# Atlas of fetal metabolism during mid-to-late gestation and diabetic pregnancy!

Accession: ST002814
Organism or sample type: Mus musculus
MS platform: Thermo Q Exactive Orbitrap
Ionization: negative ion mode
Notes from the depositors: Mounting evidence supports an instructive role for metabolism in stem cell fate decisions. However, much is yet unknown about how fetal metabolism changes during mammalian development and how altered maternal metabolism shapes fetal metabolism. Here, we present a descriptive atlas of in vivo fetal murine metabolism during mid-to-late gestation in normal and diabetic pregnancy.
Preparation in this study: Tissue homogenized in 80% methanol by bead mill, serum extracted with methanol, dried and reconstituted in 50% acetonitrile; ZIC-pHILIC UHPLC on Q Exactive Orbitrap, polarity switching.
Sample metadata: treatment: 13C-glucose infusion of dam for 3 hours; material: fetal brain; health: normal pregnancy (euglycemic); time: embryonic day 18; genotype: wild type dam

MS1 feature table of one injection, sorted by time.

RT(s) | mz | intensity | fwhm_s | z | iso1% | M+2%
266 | 235.0377 | 2.9e4 | 23 | - | - | -
266 | 361.1484 | 2.7e4 | 86 | - | - | -
266 | 205.0892 | 2.5e4 | 29 | - | - | -
266 | 413.0844 | 2.5e4 | 13 | - | - | -
266 | 298.0221 | 2.3e4 | 32 | - | - | -
266 | 167.0520 | 2.3e4 | 130 | - | - | -
266 | 184.9872 | 2.2e4 | 278 | - | - | -
266 | 136.0265 | 1.7e4 | 32 | - | - | -
266 | 342.0117 | 1.7e4 | 22 | - | - | -
266 | 153.0000 | 1.6e4 | 26 | - | - | -
266 | 265.1179 | 1.5e4 | 13 | - | - | -
269 | 169.0158 | 1.5e5 | 29 | - | - | -
269 | 219.0880 | 1.5e5 | 35 | - | - | -
269 | 207.0757 | 9.6e4 | 29 | - | - | -
269 | 182.9548 | 7.1e4 | 65 | - | - | -
269 | 130.1013 | 7.0e4 | 41 | - | - | -
269 | 231.0971 | 3.5e4 | 35 | - | - | -
269 | 197.0204 | 2.9e4 | 32 | - | - | -
269 | 196.0711 | 2.7e4 | 29 | - | - | -
269 | 173.9823 | 2.7e4 | 29 | - | - | -
269 | 159.0757 | 2.5e4 | 26 | - | - | -
269 | 151.9942 | 2.3e4 | 16 | - | - | -
269 | 374.1190 | 2.2e4 | 13 | - | - | -
269 | 89.0410 | 2.2e4 | 143 | - | - | -
269 | 128.0495 | 2.2e4 | 29 | - | - | -
269 | 304.0507 | 2.2e4 | 13 | - | - | -
269 | 324.1644 | 2.0e4 | 19 | - | - | -
269 | 151.9793 | 1.9e4 | 19 | - | - | -
269 | 209.0889 | 1.2e4 | 35 | - | - | -
272 | 322.1124 | 1.9e5 | 32 | 1 | 16 | -
272 | 218.0846 | 1.7e5 | 32 | - | - | -
272 | 308.0717 | 1.0e5 | 16 | - | - | -
272 | 132.0469 | 3.6e4 | 32 | - | - | -
272 | 339.1211 | 3.6e4 | 35 | - | - | -
272 | 142.0854 | 2.2e4 | 70 | - | - | -
272 | 286.0542 | 2.0e4 | 13 | - | - | -
272 | 266.1140 | 1.8e4 | 25 | - | - | -
272 | 142.9943 | 1.7e4 | 25 | - | - | -
272 | 220.1174 | 1.5e4 | 25 | - | - | -
272 | 94.9900 | 1.3e4 | 51 | - | - | -
